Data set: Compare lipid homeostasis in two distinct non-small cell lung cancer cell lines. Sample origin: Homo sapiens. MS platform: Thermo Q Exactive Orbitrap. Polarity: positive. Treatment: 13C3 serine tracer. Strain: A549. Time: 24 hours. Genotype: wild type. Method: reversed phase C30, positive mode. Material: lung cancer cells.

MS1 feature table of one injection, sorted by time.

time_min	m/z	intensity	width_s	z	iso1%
1.79	533.7186	3.3e5	4	-	-
1.79	959.6693	3.3e5	5	2	100
1.79	966.6770	3.3e5	3	-	-
1.79	230.1751	3.2e5	12	-	-
1.79	370.2434	3.1e5	10	-	-
1.79	256.8207	2.8e5	8	-	-
1.79	298.2224	2.7e5	12	-	-
1.79	414.2699	2.6e5	11	-	-
1.80	769.5479	8.9e5	5	2	83
1.80	747.5349	8.7e5	6	2	77
1.80	580.4167	8.7e5	6	2	52
1.80	667.4802	8.6e5	6	2	75
1.80	696.5013	8.0e5	6	2	81
1.80	609.4379	7.9e5	6	2	57
1.80	558.4030	7.9e5	6	3	60
1.80	266.1726	7.8e5	10	-	-
1.80	784.5533	7.7e5	6	2	97
1.80	723.6012	7.2e5	8	-	-
1.80	638.4592	7.2e5	6	2	79
1.80	227.2118	6.7e5	10	-	-
1.80	471.3402	6.5e5	6	2	53
1.80	820.5816	6.4e5	5	2	88
1.80	621.1115	6.2e5	4	3	71
1.80	601.7637	6.2e5	5	3	111
1.80	776.5564	6.1e5	6	2	70
1.80	361.2215	5.6e5	30	-	-
1.80	915.6424	5.6e5	5	2	67
1.80	683.6099	5.4e5	8	-	-
1.80	342.2486	5.3e5	13	-	-
1.80	849.6027	5.2e5	5	2	88
1.80	893.6282	5.1e5	6	2	64
1.80	871.6159	4.9e5	5	2	85
1.80	718.8417	4.9e5	4	3	99
1.80	587.0886	4.7e5	4	-	-
1.80	398.2747	4.6e5	10	-	-
1.80	507.3690	4.4e5	7	-	-
1.80	828.0918	4.4e5	5	-	-
1.80	500.3432	4.4e5	8	-	-
1.80	982.6898	4.1e5	5	-	-
1.80	572.7475	4.1e5	5	-	-
1.80	625.7825	4.1e5	5	-	-
1.80	478.3482	4.1e5	6	-	-
1.80	328.2330	4.1e5	17	-	-
1.80	703.8312	4.0e5	4	3	111
1.80	657.5933	3.8e5	10	-	-
1.80	558.9057	3.7e5	5	-	-
1.80	325.2215	3.6e5	12	-	-
1.80	655.1341	3.6e5	4	3	138
1.80	758.1967	3.6e5	5	-	-
1.80	944.6631	3.5e5	6	-	-
1.80	615.2894	3.4e5	13	-	-
1.80	412.2905	3.3e5	10	-	-
1.80	514.3585	3.3e5	10	-	-
1.80	878.6232	2.9e5	4	2	122
1.80	254.1962	2.7e5	9	-	-
1.82	370.2798	8.0e5	10	-	-
1.82	645.4669	7.2e5	7	2	60
1.82	725.5218	6.8e5	5	2	68
1.82	674.4859	6.5e5	8	2	55
1.82	703.5086	6.2e5	5	2	49
1.82	270.2176	5.7e5	7	-	-
1.82	717.6143	5.5e5	15	-	-
1.82	665.6559	5.4e5	10	-	-
1.82	754.5432	4.8e5	5	2	71
1.82	623.4537	4.3e5	7	-	-
1.82	295.2113	4.1e5	8	-	-
1.82	805.5770	3.6e5	6	-	-
1.82	512.3009	3.4e5	8	-	-
1.82	677.4892	3.2e5	6	-	-
1.82	354.2481	3.0e5	9	-	-
1.83	530.3899	8.1e5	12	1	30
1.83	456.3170	5.0e5	10	-	-
1.83	543.3978	4.4e5	8	-	-
1.83	536.3905	3.9e5	8	-	-
1.83	514.3765	3.2e5	7	-	-
1.83	309.2270	3.0e5	8	-	-
1.84	732.6613	8.2e5	24	-	-
1.84	384.2954	6.9e5	13	-	-
1.84	387.1802	6.5e5	11	1	30
1.84	588.4326	6.4e5	11	1	30
1.84	652.4746	4.2e5	7	2	63
1.84	470.3327	3.8e5	12	-	-
1.84	702.6496	2.7e5	13	-	-
1.84	292.1752	2.5e5	7	-	-
1.84	633.4635	2.2e5	9	-	-
1.84	383.2041	2.1e5	10	-	-
1.84	346.2222	1.7e5	9	-	-
1.86	748.5425	4.1e5	9	-	-
1.86	565.4116	4.1e5	8	-	-
1.86	368.2638	2.4e5	9	-	-
1.86	761.5502	2.1e5	7	-	-
1.86	261.1096	2.1e5	5	-	-
1.86	463.3424	1.8e5	8	-	-
1.87	428.3219	9.0e5	11	-	-
1.87	760.6936	6.4e5	11	1	55
1.87	231.0933	4.1e5	11	-	-
1.87	601.4400	3.8e5	8	-	-
1.87	326.2535	3.7e5	9	-	-
1.87	320.2066	3.5e5	9	-	-
1.87	774.7085	3.2e5	8	-	-
